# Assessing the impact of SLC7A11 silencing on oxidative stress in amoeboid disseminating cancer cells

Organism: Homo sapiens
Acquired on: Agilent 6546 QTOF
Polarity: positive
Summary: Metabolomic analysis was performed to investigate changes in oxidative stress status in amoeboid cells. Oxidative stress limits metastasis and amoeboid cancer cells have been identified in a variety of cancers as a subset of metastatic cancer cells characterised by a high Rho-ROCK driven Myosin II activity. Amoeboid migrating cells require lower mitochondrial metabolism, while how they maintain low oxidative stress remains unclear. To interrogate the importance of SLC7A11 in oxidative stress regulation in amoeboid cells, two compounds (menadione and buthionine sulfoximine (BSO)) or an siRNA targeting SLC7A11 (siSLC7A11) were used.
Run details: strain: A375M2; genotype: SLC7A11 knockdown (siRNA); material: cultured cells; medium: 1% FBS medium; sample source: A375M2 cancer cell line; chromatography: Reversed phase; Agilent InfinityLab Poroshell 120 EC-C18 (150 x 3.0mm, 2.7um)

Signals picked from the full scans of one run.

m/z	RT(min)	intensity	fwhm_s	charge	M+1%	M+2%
320.157	13.67	8.9e3	6	-	-	-
218.887	13.67	8.4e3	190	-	-	-
398.128	13.71	2.5e4	6	1	26	-
117.930	13.71	8.0e3	108	-	-	-
374.901	13.71	5.9e3	87	-	-	-
372.867	13.71	5.8e3	70	-	-	-
198.938	13.74	1.3e4	206	-	-	-
333.248	13.76	2.4e4	6	1	32	-
285.323	13.76	5.6e3	6	-	-	-
311.266	13.76	5.4e3	5	-	-	-
503.277	13.81	5.6e3	8	-	-	-
428.825	13.82	1.3e4	202	-	-	-
588.819	13.82	6.2e3	83	-	-	-
632.782	13.82	5.6e3	67	-	-	-
266.170	13.86	2.7e4	6	1	23	-
440.858	13.86	6.5e3	178	-	-	-
198.183	13.87	5.6e3	4	-	-	-
1136.041	13.89	6.0e3	15	-	-	-
1208.867	13.94	1.2e4	9	-	-	-
1208.454	13.94	8.7e3	5	-	-	-
1409.842	13.94	8.0e3	5	2	93	-
471.215	13.96	2.4e4	11	1	23	-
1209.164	13.96	1.1e4	5	-	-	-
424.107	13.96	1.1e4	6	-	-	-
1208.881	13.96	1.0e4	7	-	-	-
1208.293	13.96	6.1e3	7	1	85	-
1208.307	13.96	5.7e3	8	1	92	-
1211.583	13.96	5.6e3	6	-	-	-
1211.727	13.96	5.6e3	7	-	-	-
1409.697	13.96	5.4e3	5	3	172	-
471.179	13.97	1.6e4	5	-	-	-
1208.733	13.97	1.3e4	6	-	-	-
1208.586	13.97	1.1e4	9	-	-	-
1208.441	13.97	1.1e4	8	-	-	-
1209.007	13.97	1.0e4	8	-	-	-
1209.023	13.97	9.7e3	8	-	-	-
1208.603	13.97	9.1e3	7	-	-	-
1211.881	13.97	5.7e3	10	-	-	-
1212.293	13.97	5.6e3	5	-	-	-
1211.741	13.97	5.5e3	8	-	-	-
